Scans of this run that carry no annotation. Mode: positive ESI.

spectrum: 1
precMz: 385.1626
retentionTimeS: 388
peak_list:
  340.835: 999
  145.995: 870
  267.002: 693
  178.080: 677
  324.333: 596
  267.165: 564
  184.120: 500
  160.993: 403
  281.063: 403

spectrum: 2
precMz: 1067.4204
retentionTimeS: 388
peak_list:
  553.373: 999
  537.389: 295
  555.388: 292
  313.188: 263
  554.380: 199
  555.360: 175
  553.438: 128
  538.404: 125
  551.419: 125
  356.867: 122
  434.877: 122
  314.185: 120
  380.364: 120
  557.846: 114
  778.744: 114
  551.384: 104
  315.183: 88
  569.997: 85
  942.184: 85
  265.963: 82
  375.246: 82
  501.049: 82
  566.131: 82
  135.006: 80
  262.904: 80
  371.163: 80
  404.826: 80
  422.842: 80

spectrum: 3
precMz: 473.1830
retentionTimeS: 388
peak_list:
  234.953: 999
  105.975: 830
  153.011: 745
  133.078: 711
  135.002: 711
  112.969: 694
  171.060: 677
  333.046: 677
  151.077: 660
  349.175: 644
  140.918: 626
  265.152: 609
  339.165: 609
  367.186: 609
  172.115: 508
  311.294: 440
  197.045: 423
  357.149: 423
  159.029: 271
  155.118: 254
  351.078: 254
  133.169: 237
  305.061: 237
  471.381: 237
  119.026: 220
  165.176: 85

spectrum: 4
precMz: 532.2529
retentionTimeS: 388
peak_list:
  143.015: 999
  234.831: 812
  115.023: 746
  144.968: 679
  403.162: 546
  473.111: 546
  530.603: 519
  252.999: 506
  420.178: 506
  135.002: 493
  234.998: 479
  386.154: 479
  339.162: 453
  218.962: 439
  395.902: 439
  399.192: 439
  216.981: 426
  433.529: 293
  506.266: 293
  529.989: 253
  162.030: 200
  529.105: 133

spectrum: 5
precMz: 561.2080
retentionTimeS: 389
peak_list:
  280.742: 999
  388.092: 928
  311.841: 910
  517.354: 910
  473.292: 874
  171.925: 856
  159.908: 839
  460.699: 767
  406.983: 750
  294.175: 731
  371.164: 731
  283.229: 714
  524.901: 696
  306.345: 678
  485.121: 678
  554.738: 678
  150.896: 642
  260.165: 642
  293.175: 642
  516.210: 642
  412.842: 624
  476.580: 624
  528.372: 624
  184.890: 607
  465.822: 607
  253.081: 589
  433.384: 571
  558.791: 571

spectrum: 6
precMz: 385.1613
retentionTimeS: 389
peak_list:
  103.053: 999
  197.159: 960
  233.055: 960
  234.992: 882
  158.876: 843
  291.206: 783
  308.980: 783
  327.181: 666
  325.333: 627
  256.923: 549
  132.081: 529
  126.955: 509
  121.918: 274
  289.317: 255
  285.175: 215
  208.119: 98
  275.027: 98

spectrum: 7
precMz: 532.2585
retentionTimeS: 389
peak_list:
  143.019: 999
  133.034: 805
  159.006: 805
  161.030: 775
  105.001: 701
  161.154: 701
  529.287: 671
  115.021: 656
  529.352: 656
  529.396: 641
  388.947: 611
  147.084: 596
  145.008: 507
  385.170: 507
  100.096: 492
  234.995: 492
  262.868: 462
  275.079: 388
  385.450: 343
  361.214: 268
  198.007: 179

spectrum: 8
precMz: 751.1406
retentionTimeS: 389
peak_list:
  709.379: 999
  710.375: 976
  712.382: 868
  537.397: 599
  225.889: 446
  711.386: 400
  177.128: 377
  387.210: 338
  695.354: 338
  142.940: 330
  351.906: 330
  487.170: 315
  545.105: 315
  264.177: 307
  343.225: 307
  305.220: 300
  161.023: 292
  443.309: 292
  653.336: 292
  696.342: 292
  371.158: 284
  716.634: 284
  734.771: 284
  379.111: 277
  419.183: 277
  640.363: 277
  654.298: 277
  714.393: 269

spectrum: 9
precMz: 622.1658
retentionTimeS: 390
peak_list:
  537.388: 999
  579.323: 584
  538.418: 441
  619.402: 357
  335.105: 337
  620.449: 337
  385.184: 324
  222.807: 318
  243.960: 311
  241.965: 305
  188.947: 292
  242.955: 292
  371.167: 285
  220.939: 279
  620.405: 279
  198.944: 266
  224.966: 260
  394.118: 260
  410.165: 240
  577.357: 240
  142.981: 234
  392.673: 234
  212.974: 227
  330.107: 227
  170.934: 221
  539.381: 221
  539.423: 221
  540.426: 221

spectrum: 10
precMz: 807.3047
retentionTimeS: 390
peak_list:
  537.391: 999
  297.239: 381
  538.390: 357
  254.898: 291
  545.058: 291
  162.022: 266
  184.144: 260
  538.235: 254
  539.413: 254
  175.956: 248
  537.898: 248
  199.095: 242
  463.232: 236
  468.882: 236
  226.941: 230
  648.816: 224
  296.261: 218
  298.251: 206
  504.153: 206
  309.918: 200
  282.964: 194
  343.223: 194
  478.824: 188
  538.743: 188
  619.434: 188
  507.147: 182
  300.983: 176
  440.084: 176

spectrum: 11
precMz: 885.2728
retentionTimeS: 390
peak_list:
  371.161: 999
  537.385: 530
  372.161: 448
  266.134: 295
  329.138: 262
  313.147: 240
  404.874: 235
  184.885: 224
  158.006: 218
  538.402: 218
  881.550: 213
  340.291: 202
  538.688: 202
  577.777: 202
  197.979: 197
  375.265: 197
  226.940: 191
  145.066: 186
  369.209: 186
  158.956: 180
  528.194: 180
  135.004: 175
  369.179: 175
  505.119: 175
  421.325: 164
  417.896: 158
  511.293: 153
  883.598: 153

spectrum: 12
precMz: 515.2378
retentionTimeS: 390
peak_list:
  143.016: 999
  115.020: 699
  161.024: 311
  133.031: 285
  144.025: 234
  105.001: 205
  143.054: 175
  119.010: 162
  118.139: 157
  399.183: 131
  508.834: 131
  106.007: 128
  116.026: 126
  145.010: 126
  256.881: 116
  395.422: 116
  441.049: 113
  468.046: 113
  142.921: 110
  442.295: 108
  321.246: 105
  398.984: 100
  410.483: 100
  427.717: 100
  371.147: 98
  291.069: 95
  306.825: 95
  371.684: 95

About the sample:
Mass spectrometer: maXis
Run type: standard
Method: Bruker maXis qTOF, positive ESI, C18 reversed phase LC-MS/MS
Material: natural product library compound MLS000697724
Project: NIH Natural Products Library
